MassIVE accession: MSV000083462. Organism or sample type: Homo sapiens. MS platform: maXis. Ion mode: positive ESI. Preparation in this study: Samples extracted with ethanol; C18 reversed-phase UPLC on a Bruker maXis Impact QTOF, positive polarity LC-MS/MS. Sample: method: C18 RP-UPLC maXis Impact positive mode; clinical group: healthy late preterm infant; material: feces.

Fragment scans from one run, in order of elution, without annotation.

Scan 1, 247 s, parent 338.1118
338.111:999 336.188:253 215.023:188 179.003:145 107.055:128 98.977:127 122.063:120

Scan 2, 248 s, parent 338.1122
338.110:999 336.183:316 335.183:276 105.034:228 215.022:206 163.080:182

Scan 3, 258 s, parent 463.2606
297.127:999 110.073:833 302.188:341 320.197:157 404.201:157 348.196:140 299.140:132 298.127:94 303.195:89 271.105:76 349.200:70 233.078:65 269.128:63 111.075:61 332.177:58 405.207:56 321.199:55 461.253:49

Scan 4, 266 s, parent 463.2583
110.072:999 302.191:221 348.195:221 320.199:191 359.209:98 111.074:92 156.077:78 445.250:70 121.065:69 461.268:59 330.187:55 235.120:43 180.105:43 121.102:41 156.013:38 461.190:37 153.091:36 105.033:34

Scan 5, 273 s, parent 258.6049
105.034:999 215.024:303 163.077:288 197.015:200 179.004:114 106.039:70 95.049:55 164.081:45 160.993:44 77.039:33 233.033:25 229.040:24 133.017:21 193.016:21

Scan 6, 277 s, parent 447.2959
447.296:999 302.189:151 330.185:55 303.192:42 215.023:33 445.248:26 348.195:22 197.012:22 227.129:18 123.085:16 160.994:14 247.089:12 179.005:11 209.079:11 261.106:11 151.110:10 313.097:10 267.052:9

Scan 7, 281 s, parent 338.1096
219.175:999 338.110:255 293.224:210 85.028:149 275.214:141 203.147:135 84.083:113 248.203:112 215.023:101 105.034:88 336.222:88 135.119:85 220.180:81 107.084:71 197.013:69 145.103:67 149.059:64 93.072:60

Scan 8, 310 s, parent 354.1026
354.104:999 147.119:338 107.087:315 145.102:284 119.085:273 201.162:268 105.033:206 81.072:199 293.209:192 135.116:183 133.098:181 163.112:170 197.013:170

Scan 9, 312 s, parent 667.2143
353.099:999 337.104:638 354.103:154 338.106:109 351.216:86 353.232:53 355.109:49 622.027:46 549.228:42 227.147:38 609.254:36 335.185:36 665.370:36 349.195:27 351.186:27 665.335:25 337.039:24 149.060:22

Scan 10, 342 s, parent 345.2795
85.028:999 285.203:147 144.101:145 163.073:133 105.033:117 345.280:100 183.173:84 86.031:50 286.207:25 109.100:23 95.084:22

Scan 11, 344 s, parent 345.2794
85.028:999 105.032:362 163.074:316 144.101:148 285.204:119 345.279:95 183.172:55 164.078:52 145.103:49 147.117:49 148.117:44 194.122:42 133.100:35 106.036:35 193.118:33 86.031:32 86.096:32 286.206:31

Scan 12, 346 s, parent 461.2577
461.257:999 251.132:622 459.325:424 364.206:399 154.082:222 138.053:207 227.123:207 116.068:196 252.137:167 125.094:161 459.264:149 245.134:115 171.099:110 222.149:102 282.274:77 365.208:73 321.220:63 217.139:62
